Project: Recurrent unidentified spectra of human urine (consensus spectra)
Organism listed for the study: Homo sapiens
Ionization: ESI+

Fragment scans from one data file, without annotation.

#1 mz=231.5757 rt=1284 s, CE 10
{'229.0731','17' / '220.0677','100' / '211.0625','42' / '202.0571','5' / '190.9867','5' / '189.0675','5' / '180.0622','5' / '161.1328','18'}

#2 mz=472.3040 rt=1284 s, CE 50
{'472.3043','24' / '454.2927','100' / '292.7936','6' / '277.3186','6' / '260.1659','5' / '178.2276','20' / '148.9179','5' / '98.0215','24' / '92.9645','6' / '80.9480','6'}

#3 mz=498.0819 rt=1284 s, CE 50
{'335.0566','16' / '323.0564','25' / '322.0491','56' / '299.1522','16' / '296.0696','13' / '291.0668','26' / '281.1414','26' / '281.0461','17' / '279.0666','18' / '278.0589','49' / '250.0639','27' / '238.0638','16' / '209.1161','100' / '205.1212','16' / '194.0012','11' / '193.1214','23' / '157.9648','12' / '151.9905','16'}

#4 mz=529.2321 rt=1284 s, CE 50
{'488.2663','7' / '470.2580','40' / '452.2466','26' / '444.2764','6' / '426.2670','17' / '413.2369','5' / '408.2573','5' / '371.2109','15' / '353.1995','100' / '337.2048','8' / '335.1890','68' / '319.1945','16' / '317.1793','6' / '277.0955','6' / '259.0851','79' / '241.0745','57' / '223.0637','13' / '199.0641','12'}

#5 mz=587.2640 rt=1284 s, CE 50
{'435.2052','44' / '419.2094','14' / '417.1943','22' / '407.2101','10' / '389.2001','12' / '377.1995','10' / '190.9859','11' / '167.9963','11' / '162.9909','51' / '158.9959','21' / '146.9959','16' / '144.9803','100' / '128.9853','32' / '126.9698','34' / '116.9854','28' / '110.9748','21' / '98.9748','36' / '56.9642','10'}

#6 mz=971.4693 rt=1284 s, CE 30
{'579.2132','19' / '541.2327','51' / '523.2224','90' / '505.2117','100' / '487.2032','13' / '477.2168','72' / '463.2010','79' / '459.2073','22' / '445.1907','36' / '435.2060','32' / '419.2108','31' / '417.1958','40' / '407.2116','13' / '401.2018','12' / '349.0080','10' / '330.9979','18' / '232.9973','23' / '214.9867','18'}

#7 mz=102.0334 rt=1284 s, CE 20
{'61.0399','100' / '56.9652','7'}

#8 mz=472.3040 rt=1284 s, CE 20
{'472.3037','100' / '454.2932','6'}

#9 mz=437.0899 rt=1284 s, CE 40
{'333.0785','7' / '321.0786','12' / '315.0681','8' / '303.0679','25' / '293.0837','5' / '287.0732','17' / '279.0679','8' / '275.0731','100' / '241.0425','7' / '235.0782','9' / '233.0625','12' / '215.0519','45' / '186.9690','5' / '174.9689','6' / '161.1327','98' / '144.9584','7' / '132.9585','11'}

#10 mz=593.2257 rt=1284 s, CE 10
{'402.1438','100' / '314.1278','6'}

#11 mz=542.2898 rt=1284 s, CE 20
{'542.2901','6' / '483.2164','8' / '162.1127','100'}

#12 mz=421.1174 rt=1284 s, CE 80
{'235.1006','7' / '233.0850','13' / '231.0692','4' / '217.0899','4' / '215.0744','12' / '162.9915','13' / '144.9809','16' / '134.9965','8' / '128.9860','6' / '126.9703','5' / '119.0857','7' / '117.0698','4' / '116.9861','22' / '102.9704','10' / '98.9755','23' / '91.0542','5' / '84.9599','39' / '56.9649','100'}

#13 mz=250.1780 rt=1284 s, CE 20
{'250.1780','100' / '227.0219','1' / '226.9244','1' / '58.0652','1'}

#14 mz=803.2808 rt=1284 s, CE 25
{'477.1072','6' / '439.1282','6' / '421.1174','48' / '403.1068','19' / '379.1068','8' / '373.0961','5' / '363.1118','11' / '361.0962','100' / '359.1170','4' / '317.1062','8' / '305.1063','6'}

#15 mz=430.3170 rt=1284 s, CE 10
{'430.3168','100'}

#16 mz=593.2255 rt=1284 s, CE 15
{'421.1172','4' / '402.1437','100' / '393.1387','16' / '365.1599','9' / '314.1277','37' / '161.1327','7'}

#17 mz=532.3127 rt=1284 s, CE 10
{'532.3122','100'}

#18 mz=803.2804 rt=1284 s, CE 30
{'421.1172','21' / '403.1065','15' / '379.1065','6' / '373.0960','8' / '363.1116','18' / '361.0960','100' / '359.1168','6' / '317.1061','12' / '305.1061','16' / '299.1167','6' / '287.0955','12' / '281.1061','8' / '161.1325','5'}

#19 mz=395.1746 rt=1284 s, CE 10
{'395.3504','3' / '395.2594','4' / '395.2364','2' / '395.1742','100' / '394.3471','3'}

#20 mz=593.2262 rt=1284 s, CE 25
{'421.1177','16' / '403.1067','5' / '402.1447','23' / '393.1390','9' / '379.1071','7' / '365.1601','20' / '362.1001','5' / '361.0965','42' / '314.1281','34' / '305.1230','10' / '226.1119','14' / '201.1278','4' / '162.1363','7' / '161.1328','100'}

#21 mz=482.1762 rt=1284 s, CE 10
{'482.1760','100'}

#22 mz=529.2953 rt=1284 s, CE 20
{'529.2961','8' / '506.2796','100' / '488.2687','22'}

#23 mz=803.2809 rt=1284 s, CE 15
{'495.1179','10' / '477.1075','13' / '462.1446','5' / '439.1276','13' / '421.1175','100' / '403.1068','13' / '361.0963','35'}

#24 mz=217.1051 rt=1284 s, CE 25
{'217.1051','100' / '152.9390','1' / '74.0967','1'}

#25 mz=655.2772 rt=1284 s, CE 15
{'655.2764','100'}

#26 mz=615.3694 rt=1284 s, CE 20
{'403.3178','38' / '385.3072','100' / '367.2969','19' / '349.2862','13' / '323.2708','7' / '129.0896','16'}

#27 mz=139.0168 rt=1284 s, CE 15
{'97.9909','6' / '56.9651','100'}

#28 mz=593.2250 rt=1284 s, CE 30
{'469.2261','6' / '451.2154','8' / '314.1272','14' / '247.1263','5' / '226.1111','100' / '220.0670','5' / '211.0618','22' / '202.0565','6' / '161.1321','26' / '159.0285','8' / '141.0179','4' / '131.0335','4' / '113.0230','7' / '85.0281','10'}

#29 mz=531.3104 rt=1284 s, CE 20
{'531.3103','100' / '354.2644','1' / '309.2064','10' / '164.0378','1' / '60.0809','1'}

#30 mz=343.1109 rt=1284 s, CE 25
{'320.0946','10' / '284.1941','9' / '283.1904','8' / '279.0680','49' / '258.0942','20' / '256.0786','23' / '241.0425','14' / '235.0782','69' / '233.0625','72' / '215.0519','100' / '86.0319','5' / '85.0286','34'}

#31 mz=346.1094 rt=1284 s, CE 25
{'323.1151','15' / '305.1057','5' / '299.1173','22' / '281.1066','17' / '261.0927','100' / '259.0772','6' / '257.0616','10' / '238.0767','26' / '237.1167','11' / '236.0612','18' / '234.0455','37' / '220.0714','8' / '219.1060','6' / '219.0684','5' / '216.0349','60'}

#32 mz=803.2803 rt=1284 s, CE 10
{'803.2789','11' / '785.2690','4' / '627.2481','7' / '612.1988','5' / '609.2365','7' / '597.1494','12' / '555.1388','20' / '537.1277','6' / '495.1173','15' / '477.1068','12' / '439.1275','9' / '439.0903','4' / '421.1169','100' / '403.1062','8' / '361.0958','21'}

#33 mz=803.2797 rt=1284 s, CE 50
{'361.0955','10' / '305.1056','92' / '299.1161','32' / '287.0950','100' / '281.1056','50' / '277.1107','23' / '259.1002','27' / '237.1158','56' / '235.1002','13' / '219.1052','52' / '217.0895','11' / '161.1320','30' / '140.0014','10' / '134.9959','23' / '116.9854','75' / '98.9748','91' / '84.9592','35' / '56.9642','34'}

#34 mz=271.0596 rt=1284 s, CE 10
{'271.2414','1' / '271.2048','3' / '271.1681','1' / '271.0598','100'}

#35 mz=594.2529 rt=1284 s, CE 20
{'571.2411','19' / '553.2304','52' / '551.2153','80' / '535.2203','100' / '517.2093','13' / '493.2476','14' / '479.2303','18' / '419.2089','16' / '401.1989','28' / '377.1987','15' / '359.1881','39' / '357.1717','15' / '341.1774','19' / '303.1258','18' / '274.0236','13' / '232.9970','14' / '232.0131','15' / '176.9696','16'}

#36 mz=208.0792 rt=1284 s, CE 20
{'208.0793','100' / '205.9986','1' / '181.9986','1' / '179.9829','1' / '167.0130','1' / '166.0323','1' / '157.9886','2' / '143.9970','4' / '135.9566','1' / '134.9727','5' / '125.9865','5' / '120.9810','1' / '116.9622','9' / '115.9643','1' / '102.9705','3' / '84.9599','9'}

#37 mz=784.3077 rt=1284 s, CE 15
{'593.7275','9' / '593.2258','19' / '421.1176','5' / '402.1442','100' / '393.1387','9' / '366.1635','6' / '365.1601','53' / '161.1329','15'}

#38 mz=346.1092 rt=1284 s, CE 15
{'323.1147','19' / '305.1052','8' / '261.0924','100' / '238.0765','7'}

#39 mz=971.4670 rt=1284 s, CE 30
{'579.2106','26' / '565.2310','13' / '541.2310','58' / '524.2244','12' / '523.2205','91' / '505.2097','100' / '487.1982','16' / '477.2147','67' / '463.1991','68' / '459.2039','24' / '445.1883','32' / '435.2041','32' / '419.2092','25' / '417.1935','44' / '330.9958','17' / '275.0061','13' / '232.9952','24' / '214.9847','19'}

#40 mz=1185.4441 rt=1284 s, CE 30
{'469.2274','5' / '451.2165','9' / '421.1179','14' / '403.1067','12' / '379.1068','9' / '363.1123','5' / '361.0965','100' / '359.1173','5' / '333.1016','12' / '323.1174','7' / '317.1068','7' / '305.1067','10' / '287.0960','5'}

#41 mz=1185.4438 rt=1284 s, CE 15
{'627.2475','10' / '597.1501','10' / '555.1394','5' / '495.1189','5' / '477.1078','5' / '451.2162','4' / '439.1282','12' / '421.1176','100' / '403.1072','6' / '391.0194','7' / '361.0965','25'}

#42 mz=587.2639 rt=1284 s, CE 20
{'564.2481','17' / '546.2368','13' / '541.2316','80' / '523.2214','57' / '505.2106','38' / '477.2158','7' / '463.2002','61' / '449.2211','6' / '445.1896','10' / '435.2051','16' / '411.2507','6' / '375.2887','7' / '358.2817','15' / '357.2784','100' / '339.2680','8' / '232.9960','8' / '214.9858','12' / '114.0655','7'}

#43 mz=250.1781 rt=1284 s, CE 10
{'250.1780','100' / '250.0698','1'}

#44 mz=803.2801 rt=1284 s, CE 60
{'323.1159','11' / '305.1061','77' / '299.1166','32' / '287.0956','80' / '281.1063','51' / '277.1114','24' / '259.1009','22' / '237.1163','65' / '235.1005','17' / '219.1059','49' / '217.0901','11' / '202.9866','13' / '161.1326','24' / '134.9966','29' / '116.9861','85' / '98.9755','100' / '84.9599','40' / '56.9650','33'}

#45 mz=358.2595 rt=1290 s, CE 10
{'358.2597','100' / '340.1789','2' / '335.1901','6' / '335.1175','4' / '329.1440','2' / '323.8642','2' / '319.9694','2' / '317.1792','3' / '317.1401','2' / '283.2061','2' / '268.6982','2' / '255.2518','2' / '187.9599','2' / '167.9664','2' / '130.0500','5' / '119.8962','2' / '116.9060','1' / '53.0501','1'}

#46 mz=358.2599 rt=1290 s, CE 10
{'358.2601','100' / '335.1901','5' / '335.1152','2' / '317.1790','4' / '317.1058','5' / '292.2538','2' / '283.2070','4' / '222.8016','2' / '220.9350','3' / '130.0498','4' / '71.0972','2' / '52.9000','2'}

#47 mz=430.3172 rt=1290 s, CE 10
{'430.3183','100' / '420.7500','2' / '412.2885','5' / '412.0710','3' / '408.0937','2' / '407.1759','3' / '407.1432','3' / '407.0904','9' / '389.1646','5' / '389.0797','4' / '282.9066','3' / '265.1291','3' / '263.0746','3' / '243.1173','3' / '230.9255','2' / '196.0961','3' / '192.0409','3' / '51.9061','3'}

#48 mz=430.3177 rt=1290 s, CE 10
{'430.3182','100' / '407.1767','2' / '390.0882','2' / '389.1672','4' / '377.8560','2' / '365.8825','2' / '365.7190','2' / '362.4263','1' / '323.9913','1' / '295.7100','2' / '282.9051','2' / '233.0520','1' / '230.9466','2' / '221.7520','1' / '168.1135','1' / '71.8965','1' / '61.9020','1'}

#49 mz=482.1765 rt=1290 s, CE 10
{'482.1765','100' / '441.0867','4' / '418.8165','2' / '353.8773','2' / '343.0826','2' / '342.1489','2' / '328.9815','2' / '314.9855','1' / '287.1227','3' / '282.8356','2' / '271.2058','7' / '199.0333','2' / '196.8200','2' / '167.9550','2' / '165.8837','3' / '126.9023','2' / '70.9492','3' / '59.0771','2'}

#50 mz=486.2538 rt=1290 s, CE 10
{'486.2544','100' / '437.3572','2' / '418.8818','3' / '257.2262','3' / '255.0627','2' / '204.0666','2' / '179.2169','2' / '138.1219','2' / '108.1326','2' / '100.1359','1' / '68.9365','2' / '65.9577','2'}

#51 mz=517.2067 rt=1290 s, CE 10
{'517.2031','100' / '476.1651','21' / '454.3640','6' / '383.4113','6' / '355.8470','6' / '341.2110','5' / '341.1746','72' / '323.1642','11' / '238.1853','6' / '226.8297','6' / '215.0071','6' / '148.1589','5' / '102.1057','3' / '61.8850','6'}

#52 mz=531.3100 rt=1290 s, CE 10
{'531.3096','100' / '459.0995','3' / '403.6621','3' / '344.0570','4' / '329.1510','3' / '285.8405','3' / '205.8185','3' / '194.1650','2' / '178.2251','11' / '173.9991','2' / '116.9241','2' / '77.0340','3'}

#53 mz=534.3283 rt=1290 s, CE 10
{'534.3279','100' / '526.4879','2' / '516.3057','3' / '504.5451','2' / '413.3846','2' / '387.7606','2' / '337.3403','2' / '260.8006','2' / '248.8847','3' / '172.0854','2' / '167.1472','1' / '121.0082','2' / '82.1036','2' / '76.9150','1' / '52.0166','2' / '50.9809','1'}

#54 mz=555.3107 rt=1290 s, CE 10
{'525.4211','32' / '523.2903','32' / '467.0512','31' / '458.3230','32' / '433.1364','34' / '414.6948','29' / '365.2686','100' / '360.2725','32' / '212.8188','28' / '184.8802','31' / '146.0286','30' / '124.1540','28'}

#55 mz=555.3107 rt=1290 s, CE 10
{'555.3113','100' / '548.9478','3' / '517.2481','3' / '507.8924','3' / '481.1331','3' / '480.1792','3' / '427.7783','3' / '386.0541','3' / '361.2742','26' / '348.4184','4' / '343.2639','33' / '336.7935','3' / '252.1555','3' / '225.1983','3' / '195.0570','4' / '193.9792','3' / '102.9434','2' / '86.0909','3'}

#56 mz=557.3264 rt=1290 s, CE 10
{'557.3260','100' / '468.9141','4' / '446.6647','4' / '337.1944','4' / '306.2621','4' / '285.2584','5' / '267.1165','5' / '264.3263','4' / '210.2087','4' / '181.8774','3' / '141.1872','2' / '105.0219','4' / '52.0649','3'}

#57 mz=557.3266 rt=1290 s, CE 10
{'557.3264','100' / '554.0316','2' / '462.0825','2' / '442.3856','2' / '418.2243','2' / '285.2575','4' / '225.2746','2' / '189.1638','2' / '178.2294','3' / '176.0794','1' / '85.9393','1'}

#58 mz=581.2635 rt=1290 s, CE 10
{'581.2636','100' / '563.3635','3' / '563.2581','3' / '553.2671','3' / '535.2572','4' / '526.7329','2' / '500.5109','3' / '407.3789','2' / '393.3329','3' / '387.3261','12' / '369.3146','6' / '348.0331','3' / '344.8777','3' / '279.0014','3' / '260.9924','3' / '196.1909','2' / '180.0242','2' / '126.9217','3'}

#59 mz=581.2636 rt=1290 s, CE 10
{'581.2628','100' / '576.2830','2' / '576.2687','2' / '553.2676','3' / '535.2542','5' / '503.4838','2' / '396.0636','2' / '387.3257','7' / '387.1445','2' / '369.3140','5' / '279.0016','5' / '260.9915','6' / '90.9190','2' / '79.0493','2' / '54.9097','2'}

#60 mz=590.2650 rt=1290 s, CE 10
{'590.2645','16' / '585.2598','26' / '567.2480','100' / '564.6039','5' / '549.2395','17' / '507.2254','5' / '448.0588','4' / '409.6696','5' / '406.9656','5' / '383.2238','5' / '344.8635','5' / '341.2962','4' / '337.1142','5' / '310.7531','5' / '239.1826','4' / '168.0843','4' / '142.1420','5' / '125.1264','4'}
